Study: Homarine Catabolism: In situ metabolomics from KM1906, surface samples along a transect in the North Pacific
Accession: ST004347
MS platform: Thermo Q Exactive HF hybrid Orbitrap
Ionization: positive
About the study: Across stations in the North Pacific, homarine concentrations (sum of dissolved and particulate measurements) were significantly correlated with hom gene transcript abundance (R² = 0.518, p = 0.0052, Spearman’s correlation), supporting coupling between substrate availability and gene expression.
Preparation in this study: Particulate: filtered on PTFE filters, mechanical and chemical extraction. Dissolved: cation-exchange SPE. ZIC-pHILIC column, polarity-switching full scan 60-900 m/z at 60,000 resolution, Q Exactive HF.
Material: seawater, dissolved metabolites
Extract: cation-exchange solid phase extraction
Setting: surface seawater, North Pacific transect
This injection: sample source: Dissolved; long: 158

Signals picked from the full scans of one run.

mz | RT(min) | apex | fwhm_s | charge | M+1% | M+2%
132.058 | 2.20 | 9.4e4 | 4 | - | - | -
237.972 | 2.20 | 5.2e4 | 5 | - | - | -
171.102 | 2.21 | 1.1e5 | 7 | - | - | -
230.118 | 2.21 | 1.1e5 | 6 | - | - | -
205.076 | 2.21 | 9.5e4 | 8 | - | - | -
269.959 | 2.21 | 8.3e4 | 4 | - | - | -
141.055 | 2.21 | 7.9e4 | 4 | - | - | -
250.062 | 2.21 | 6.0e4 | 8 | - | - | -
169.122 | 2.21 | 5.7e4 | 4 | - | - | -
209.165 | 2.23 | 1.3e5 | 4 | - | - | -
238.098 | 2.23 | 1.3e5 | 6 | - | - | -
234.170 | 2.23 | 1.1e5 | 4 | - | - | -
277.097 | 2.23 | 1.1e5 | 6 | - | - | -
182.072 | 2.23 | 1.0e5 | 9 | - | - | -
266.092 | 2.23 | 8.3e4 | 8 | - | - | -
228.173 | 2.23 | 6.6e4 | 4 | - | - | -
167.082 | 2.23 | 6.1e4 | 11 | - | - | -
177.102 | 2.23 | 6.1e4 | 20 | - | - | -
190.094 | 2.24 | 1.3e5 | 5 | - | - | -
292.060 | 2.24 | 1.3e5 | 6 | - | - | -
241.097 | 2.24 | 1.2e5 | 6 | - | - | -
244.097 | 2.24 | 1.1e5 | 6 | - | - | -
228.102 | 2.24 | 1.1e5 | 5 | - | - | -
257.056 | 2.24 | 1.0e5 | 8 | - | - | -
256.072 | 2.24 | 1.0e5 | 6 | - | - | -
181.061 | 2.24 | 9.9e4 | 6 | - | - | -
257.092 | 2.24 | 9.6e4 | 6 | - | - | -
182.118 | 2.24 | 9.3e4 | 35 | - | - | -
195.113 | 2.24 | 9.3e4 | 7 | - | - | -
254.092 | 2.24 | 9.2e4 | 6 | - | - | -
122.060 | 2.24 | 9.0e4 | 13 | - | - | -
281.056 | 2.24 | 8.9e4 | 10 | - | - | -
142.086 | 2.24 | 8.7e4 | 19 | - | - | -
243.113 | 2.24 | 8.3e4 | 6 | - | - | -
210.112 | 2.24 | 8.0e4 | 6 | - | - | -
292.071 | 2.24 | 7.9e4 | 6 | - | - | -
205.097 | 2.24 | 7.6e4 | 6 | - | - | -
183.113 | 2.24 | 5.8e4 | 16 | - | - | -
297.087 | 2.24 | 5.5e4 | 6 | - | - | -
300.134 | 2.24 | 5.5e4 | 6 | - | - | -
299.082 | 2.24 | 5.3e4 | 11 | - | - | -
106.066 | 2.24 | 5.1e4 | 20 | - | - | -
185.118 | 2.25 | 1.4e5 | 6 | - | - | -
205.061 | 2.25 | 1.4e5 | 7 | - | - | -
269.092 | 2.25 | 1.4e5 | 5 | - | - | -
254.081 | 2.25 | 1.3e5 | 7 | - | - | -
204.077 | 2.25 | 1.3e5 | 4 | - | - | -
317.092 | 2.25 | 1.3e5 | 6 | - | - | -
172.097 | 2.25 | 1.3e5 | 6 | - | - | -
190.086 | 2.25 | 1.2e5 | 6 | - | - | -
253.061 | 2.25 | 1.2e5 | 5 | - | - | -
241.155 | 2.25 | 1.2e5 | 12 | - | - | -
179.082 | 2.25 | 1.2e5 | 6 | - | - | -
321.087 | 2.25 | 1.2e5 | 4 | - | - | -
264.077 | 2.25 | 1.2e5 | 6 | - | - | -
293.092 | 2.25 | 1.2e5 | 6 | - | - | -
290.092 | 2.25 | 1.1e5 | 6 | - | - | -
248.164 | 2.25 | 1.1e5 | 4 | - | - | -
279.077 | 2.25 | 1.1e5 | 6 | - | - | -
281.092 | 2.25 | 1.1e5 | 7 | - | - | -
273.102 | 2.25 | 1.1e5 | 12 | - | - | -
256.061 | 2.25 | 1.1e5 | 9 | - | - | -
254.045 | 2.25 | 1.0e5 | 7 | - | - | -
205.050 | 2.25 | 9.9e4 | 5 | - | - | -
191.098 | 2.25 | 9.8e4 | 4 | - | - | -
160.087 | 2.25 | 9.8e4 | 6 | - | - | -
232.061 | 2.25 | 9.4e4 | 12 | - | - | -
184.097 | 2.25 | 9.4e4 | 5 | - | - | -
169.097 | 2.25 | 9.2e4 | 6 | - | - | -
113.071 | 2.25 | 9.1e4 | 7 | - | - | -
293.056 | 2.25 | 9.1e4 | 6 | - | - | -
111.058 | 2.25 | 8.9e4 | 7 | - | - | -
307.072 | 2.25 | 8.8e4 | 6 | - | - | -
266.056 | 2.25 | 8.7e4 | 6 | - | - | -
218.045 | 2.25 | 8.2e4 | 6 | - | - | -
228.076 | 2.25 | 8.0e4 | 7 | - | - | -
219.077 | 2.25 | 7.6e4 | 8 | - | - | -
139.087 | 2.25 | 7.6e4 | 12 | - | - | -
268.072 | 2.25 | 7.4e4 | 4 | - | - | -
190.061 | 2.25 | 7.4e4 | 10 | - | - | -
276.077 | 2.25 | 6.9e4 | 4 | - | - | -
305.092 | 2.25 | 5.8e4 | 9 | - | - | -
261.122 | 2.27 | 1.1e5 | 4 | - | - | -
219.090 | 2.27 | 1.0e5 | 5 | - | - | -
227.317 | 2.27 | 1.0e5 | 6 | - | - | -
211.144 | 2.27 | 9.9e4 | 6 | - | - | -
280.061 | 2.27 | 9.7e4 | 8 | - | - | -
315.301 | 2.27 | 8.2e4 | 10 | - | - | -
230.248 | 2.27 | 8.0e4 | 14 | - | - | -
206.140 | 2.27 | 7.6e4 | 10 | - | - | -
309.087 | 2.27 | 7.2e4 | 6 | - | - | -
238.061 | 2.27 | 7.0e4 | 11 | - | - | -
127.087 | 2.27 | 5.7e4 | 50 | - | - | -
222.066 | 2.27 | 5.1e4 | 9 | - | - | -
98.072 | 2.29 | 1.4e5 | 36 | - | - | -
167.045 | 2.30 | 1.2e5 | 9 | - | - | -
156.150 | 2.30 | 4.6e4 | 143 | - | - | -
73.085 | 2.30 | 4.4e4 | 79 | - | - | -
151.050 | 2.30 | 4.2e4 | 18 | - | - | -
148.039 | 2.32 | 6.3e4 | 9 | - | - | -
